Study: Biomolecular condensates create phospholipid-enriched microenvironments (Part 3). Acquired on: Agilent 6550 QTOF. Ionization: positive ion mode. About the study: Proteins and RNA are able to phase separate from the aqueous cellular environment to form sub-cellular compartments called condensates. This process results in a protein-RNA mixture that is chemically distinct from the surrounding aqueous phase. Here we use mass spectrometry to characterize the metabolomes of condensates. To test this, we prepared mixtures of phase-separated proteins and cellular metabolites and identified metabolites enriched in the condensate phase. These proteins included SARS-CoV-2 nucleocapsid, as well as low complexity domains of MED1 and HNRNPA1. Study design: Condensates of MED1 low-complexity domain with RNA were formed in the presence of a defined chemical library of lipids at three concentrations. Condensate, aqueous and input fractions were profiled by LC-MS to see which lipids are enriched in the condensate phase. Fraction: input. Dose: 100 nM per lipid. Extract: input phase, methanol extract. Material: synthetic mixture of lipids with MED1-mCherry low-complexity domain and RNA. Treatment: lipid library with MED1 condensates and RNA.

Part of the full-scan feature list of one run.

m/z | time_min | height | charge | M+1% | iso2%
238.138 | 25.81 | 6.4e4 | - | - | -
309.201 | 25.84 | 2.0e5 | - | - | -
343.107 | 25.84 | 1.6e5 | 1 | 14 | -
252.235 | 25.84 | 7.2e4 | - | - | -
249.103 | 25.84 | 6.3e4 | - | - | -
165.086 | 25.84 | 5.8e4 | - | - | -
209.148 | 25.84 | 5.1e4 | - | - | -
293.170 | 25.86 | 1.4e6 | 1 | 19 | -
225.144 | 25.86 | 1.3e6 | - | - | -
329.092 | 25.86 | 1.2e6 | 1 | 12 | 3
325.197 | 25.86 | 9.4e5 | - | - | -
311.182 | 25.86 | 8.6e5 | 1 | 19 | 3
221.112 | 25.86 | 8.2e5 | 1 | 15 | -
277.175 | 25.86 | 5.8e5 | 1 | 20 | -
294.201 | 25.86 | 5.8e5 | - | - | -
237.107 | 25.86 | 4.8e5 | 1 | 16 | -
235.164 | 25.86 | 4.1e5 | 1 | 18 | -
223.201 | 25.86 | 3.9e5 | 1 | 18 | -
315.075 | 25.86 | 2.6e5 | 1 | 12 | -
310.198 | 25.86 | 2.5e5 | - | - | -
237.216 | 25.86 | 2.5e5 | - | - | -
203.101 | 25.86 | 2.5e5 | - | - | -
219.133 | 25.86 | 1.4e5 | 1 | 18 | -
209.185 | 25.86 | 1.3e5 | 1 | 16 | -
169.081 | 25.86 | 8.2e4 | - | - | -
197.148 | 25.86 | 7.6e4 | 1 | 15 | -
253.139 | 25.86 | 7.2e4 | 1 | 18 | -
269.134 | 25.86 | 5.2e4 | - | - | -
263.231 | 25.86 | 5.0e4 | - | - | -
165.092 | 25.88 | 5.7e4 | - | - | -
295.198 | 25.89 | 1.2e5 | - | - | -
209.112 | 25.89 | 1.1e5 | - | - | -
239.158 | 25.89 | 6.7e4 | 1 | 21 | -
278.185 | 25.91 | 1.1e5 | - | - | -
149.018 | 25.93 | 8.3e4 | - | - | -
235.171 | 25.94 | 4.2e5 | - | - | -
279.161 | 25.94 | 8.0e4 | - | - | -
346.011 | 25.98 | 5.4e4 | - | - | -
238.145 | 26.01 | 6.4e4 | - | - | -
329.098 | 26.03 | 1.1e6 | 1 | 12 | -
294.208 | 26.06 | 5.7e5 | - | - | -
251.239 | 26.06 | 3.9e5 | - | - | -
237.223 | 26.06 | 2.4e5 | 1 | 19 | -
309.207 | 26.06 | 2.1e5 | - | - | -
343.112 | 26.06 | 1.6e5 | - | - | -
302.198 | 26.06 | 1.1e5 | - | - | -
203.108 | 26.09 | 2.4e5 | - | - | -
236.174 | 26.09 | 7.2e4 | - | - | -
222.122 | 26.13 | 1.2e5 | - | - | -
312.191 | 26.24 | 1.8e5 | - | - | -
294.180 | 26.26 | 2.8e5 | - | - | -
169.087 | 26.26 | 7.8e4 | - | - | -
291.197 | 26.26 | 6.0e4 | - | - | -
325.203 | 26.27 | 9.8e5 | 1 | 22 | 3
221.119 | 26.27 | 8.4e5 | - | - | -
277.182 | 26.27 | 5.8e5 | - | - | -
223.207 | 26.27 | 3.9e5 | 1 | 18 | -
310.204 | 26.27 | 2.6e5 | - | - | -
253.145 | 26.27 | 7.4e4 | - | - | -
209.154 | 26.27 | 5.7e4 | - | - | -
237.114 | 26.29 | 5.2e5 | - | - | -
252.242 | 26.29 | 7.5e4 | - | - | -
249.110 | 26.29 | 7.3e4 | - | - | -
149.024 | 26.31 | 9.1e4 | - | - | -
118.087 | 26.31 | 6.7e4 | - | - | -
269.140 | 26.39 | 5.6e4 | - | - | -
219.139 | 26.42 | 1.5e5 | - | - | -
257.176 | 26.42 | 6.2e4 | - | - | -
293.177 | 26.54 | 1.4e6 | - | - | -
225.151 | 26.54 | 1.3e6 | 1 | 14 | -
311.188 | 26.54 | 9.6e5 | - | - | -
161.097 | 26.54 | 2.7e5 | - | - | -
295.203 | 26.54 | 1.3e5 | - | - | -
310.237 | 26.54 | 1.2e5 | - | - | -
197.155 | 26.54 | 8.4e4 | - | - | -
238.117 | 26.54 | 8.3e4 | - | - | -
239.165 | 26.54 | 7.4e4 | - | - | -
265.181 | 26.54 | 6.7e4 | - | - | -
255.124 | 26.54 | 5.3e4 | - | - | -
115.040 | 26.54 | 5.2e4 | - | - | -
165.056 | 26.54 | 4.9e4 | - | - | -
209.118 | 26.57 | 1.2e5 | - | - | -
263.237 | 26.57 | 4.9e4 | - | - | -
209.191 | 26.72 | 1.4e5 | - | - | -
235.095 | 27.00 | 1.3e5 | - | - | -
309.120 | 27.12 | 1.7e5 | - | - | -
307.116 | 27.14 | 8.3e6 | - | - | -
315.081 | 27.14 | 2.7e5 | - | - | -
322.134 | 27.14 | 1.7e5 | - | - | -
321.131 | 27.33 | 1.3e6 | - | - | -
292.115 | 27.33 | 7.0e4 | - | - | -
294.103 | 27.35 | 2.6e5 | - | - | -
294.173 | 27.40 | 2.6e5 | - | - | -
326.199 | 27.40 | 2.0e5 | - | - | -
309.114 | 27.40 | 1.7e5 | 1 | 11 | -
310.230 | 27.40 | 1.0e5 | - | - | -
238.110 | 27.40 | 7.6e4 | - | - | -
307.109 | 27.42 | 8.3e6 | - | - | -
321.125 | 27.42 | 1.3e6 | - | - | -
311.181 | 27.42 | 8.8e5 | - | - | -
221.112 | 27.42 | 7.5e5 | - | - | -
315.075 | 27.42 | 2.7e5 | - | - | -
302.191 | 27.42 | 1.0e5 | - | - | -
165.085 | 27.42 | 5.2e4 | - | - | -
277.175 | 27.43 | 5.2e5 | - | - | -
237.216 | 27.43 | 2.2e5 | - | - | -
203.101 | 27.43 | 2.0e5 | - | - | -
197.148 | 27.43 | 8.3e4 | 1 | 15 | -
249.103 | 27.43 | 6.0e4 | - | - | -
309.120 | 27.48 | 1.7e5 | - | - | -
311.188 | 27.50 | 8.8e5 | 1 | 19 | -
161.097 | 27.50 | 2.6e5 | - | - | -
322.134 | 27.50 | 1.7e5 | 1 | 20 | -
149.024 | 27.50 | 8.5e4 | - | - | -
59.060 | 27.50 | 7.9e4 | - | - | -
252.242 | 27.50 | 6.7e4 | - | - | -
225.151 | 27.53 | 1.3e6 | 1 | 14 | -
277.182 | 27.53 | 5.3e5 | - | - | -
237.114 | 27.53 | 5.0e5 | - | - | -
309.207 | 27.53 | 1.8e5 | - | - | -
235.095 | 27.53 | 1.3e5 | - | - | -
209.191 | 27.53 | 1.3e5 | - | - | -
295.203 | 27.53 | 1.2e5 | - | - | -
197.155 | 27.53 | 8.7e4 | 1 | 14 | -
239.164 | 27.53 | 6.9e4 | - | - | -
292.115 | 27.53 | 6.8e4 | - | - | -
265.181 | 27.53 | 6.1e4 | 1 | 22 | -
165.092 | 27.53 | 5.2e4 | - | - | -
255.124 | 27.53 | 5.0e4 | - | - | -
169.087 | 27.57 | 7.3e4 | - | - | -
251.239 | 27.58 | 3.6e5 | - | - | -
326.206 | 27.58 | 2.0e5 | - | - | -
330.100 | 27.58 | 1.1e5 | - | - | -
302.198 | 27.58 | 9.9e4 | - | - | -
209.154 | 27.58 | 5.1e4 | - | - | -
307.116 | 27.60 | 8.4e6 | 1 | 11 | -
293.100 | 27.60 | 2.4e6 | - | - | -
293.177 | 27.60 | 1.3e6 | 1 | 19 | -
221.119 | 27.60 | 7.7e5 | - | - | -
294.208 | 27.60 | 5.3e5 | - | - | -
235.171 | 27.60 | 4.0e5 | 1 | 16 | -
223.207 | 27.60 | 3.6e5 | - | - | -
315.082 | 27.60 | 2.7e5 | - | - | -
237.223 | 27.60 | 2.3e5 | 1 | 18 | -
343.113 | 27.60 | 1.3e5 | - | - | -
279.161 | 27.60 | 7.5e4 | - | - | -
238.145 | 27.60 | 5.8e4 | - | - | -
257.177 | 27.60 | 5.7e4 | - | - | -
295.105 | 27.60 | 5.0e4 | - | - | -
311.182 | 27.65 | 8.7e5 | - | - | -
237.107 | 27.65 | 5.0e5 | - | - | -
223.200 | 27.65 | 3.7e5 | - | - | -
237.216 | 27.65 | 2.3e5 | - | - | -
219.132 | 27.65 | 1.4e5 | - | - | -
252.235 | 27.65 | 6.5e4 | - | - | -
329.091 | 27.66 | 8.7e5 | 1 | 12 | -
294.201 | 27.66 | 5.3e5 | - | - | -
277.175 | 27.66 | 5.2e5 | - | - | -
322.128 | 27.66 | 1.7e5 | - | - | -
265.175 | 27.66 | 5.7e4 | - | - | -
291.190 | 27.66 | 5.2e4 | - | - | -
255.118 | 27.66 | 5.0e4 | - | - | -
294.097 | 27.68 | 2.8e5 | - | - | -
161.091 | 27.68 | 2.5e5 | - | - | -
203.101 | 27.68 | 2.0e5 | - | - | -
236.167 | 27.68 | 6.5e4 | - | - | -
343.112 | 27.73 | 1.3e5 | - | - | -
118.087 | 27.73 | 6.4e4 | - | - | -
329.098 | 27.78 | 8.7e5 | 1 | 12 | -
251.239 | 27.78 | 3.6e5 | - | - | -
161.097 | 27.78 | 2.5e5 | 1 | 14 | -
278.185 | 27.78 | 1.0e5 | - | - | -
302.198 | 27.78 | 1.0e5 | - | - | -
209.119 | 27.86 | 1.1e5 | - | - | -
253.145 | 27.86 | 6.6e4 | - | - | -
115.040 | 27.86 | 5.0e4 | - | - | -
325.203 | 27.88 | 9.1e5 | - | - | -
235.171 | 27.88 | 4.0e5 | - | - | -
223.207 | 27.88 | 3.7e5 | - | - | -
237.223 | 27.88 | 2.4e5 | - | - | -
312.191 | 27.88 | 1.8e5 | - | - | -
209.191 | 27.88 | 1.3e5 | - | - | -
295.203 | 27.88 | 1.2e5 | - | - | -
310.237 | 27.88 | 1.1e5 | - | - | -
169.087 | 27.88 | 7.9e4 | - | - | -
59.060 | 27.88 | 7.4e4 | - | - | -
291.197 | 27.88 | 5.5e4 | - | - | -
221.119 | 27.91 | 7.6e5 | - | - | -
307.110 | 28.01 | 8.6e6 | 1 | 11 | 2
293.093 | 28.01 | 2.6e6 | 1 | 11 | -
293.170 | 28.01 | 1.4e6 | 1 | 19 | -
321.125 | 28.01 | 1.3e6 | 1 | 13 | 2
225.144 | 28.01 | 1.3e6 | 1 | 14 | 2
325.197 | 28.01 | 8.9e5 | 1 | 23 | 3
311.181 | 28.01 | 8.8e5 | 1 | 20 | 3
329.091 | 28.01 | 8.4e5 | - | - | -
221.112 | 28.01 | 7.5e5 | 1 | 14 | -
277.175 | 28.01 | 5.3e5 | 1 | 19 | -
294.201 | 28.01 | 5.2e5 | - | - | -
237.107 | 28.01 | 5.0e5 | 1 | 15 | -
223.200 | 28.01 | 3.7e5 | - | - | -
251.232 | 28.01 | 3.6e5 | 1 | 18 | -
209.185 | 28.01 | 1.3e5 | 1 | 15 | -
310.230 | 28.01 | 1.1e5 | - | - | -
302.191 | 28.01 | 9.9e4 | - | - | -
279.154 | 28.01 | 6.9e4 | - | - | -
59.055 | 28.01 | 6.8e4 | - | - | -
249.103 | 28.01 | 6.5e4 | - | - | -
291.190 | 28.01 | 5.5e4 | - | - | -
315.075 | 28.05 | 2.8e5 | 1 | 12 | -
161.091 | 28.05 | 2.2e5 | - | - | -
310.198 | 28.05 | 2.2e5 | - | - | -
309.201 | 28.05 | 1.8e5 | - | - | -
118.081 | 28.05 | 6.2e4 | - | - | -
149.024 | 28.06 | 8.6e4 | - | - | -
235.088 | 28.08 | 1.4e5 | - | - | -
219.132 | 28.08 | 1.4e5 | - | - | -
209.112 | 28.08 | 1.1e5 | - | - | -
169.080 | 28.08 | 7.2e4 | - | - | -
265.175 | 28.08 | 5.8e4 | - | - | -
295.098 | 28.08 | 5.5e4 | - | - | -
269.133 | 28.08 | 5.3e4 | - | - | -
224.210 | 28.14 | 6.9e4 | - | - | -
269.140 | 28.16 | 5.2e4 | - | - | -
160.061 | 28.18 | 5.3e4 | - | - | -
203.108 | 28.19 | 2.2e5 | - | - | -
308.119 | 28.23 | 1.0e6 | - | - | -
311.188 | 28.23 | 8.9e5 | - | - | -
237.114 | 28.23 | 5.0e5 | - | - | -
294.180 | 28.23 | 2.6e5 | - | - | -
310.204 | 28.23 | 2.3e5 | - | - | -
326.206 | 28.23 | 2.0e5 | 1 | 16 | -
226.153 | 28.23 | 1.8e5 | - | - | -
295.203 | 28.23 | 1.2e5 | - | - | -
279.161 | 28.23 | 7.3e4 | - | - | -
239.164 | 28.23 | 7.2e4 | - | - | -
252.242 | 28.23 | 7.0e4 | - | - | -
249.110 | 28.23 | 6.7e4 | - | - | -
257.177 | 28.23 | 6.1e4 | - | - | -
265.181 | 28.23 | 5.8e4 | - | - | -
315.082 | 28.34 | 2.8e5 | 1 | 12 | -
309.207 | 28.34 | 1.9e5 | - | - | -
309.120 | 28.34 | 1.8e5 | - | - | -
255.124 | 28.34 | 5.1e4 | - | - | -
293.177 | 28.39 | 1.4e6 | - | - | -
321.131 | 28.39 | 1.4e6 | 1 | 13 | -
225.151 | 28.39 | 1.3e6 | - | - | -
294.208 | 28.39 | 5.3e5 | - | - | -
277.182 | 28.39 | 5.3e5 | - | - | -
219.139 | 28.39 | 1.4e5 | 1 | 17 | -
238.117 | 28.39 | 7.6e4 | - | - | -
238.144 | 28.39 | 5.7e4 | - | - | -
165.092 | 28.39 | 5.3e4 | - | - | -
293.100 | 28.41 | 2.8e6 | 1 | 11 | 2
222.122 | 28.41 | 1.1e5 | 1 | 13 | 28
307.116 | 28.44 | 8.7e6 | - | - | -
235.094 | 28.44 | 1.4e5 | - | - | -
292.115 | 28.44 | 7.2e4 | - | - | -
209.154 | 28.48 | 5.2e4 | - | - | -
197.155 | 28.51 | 9.2e4 | - | - | -
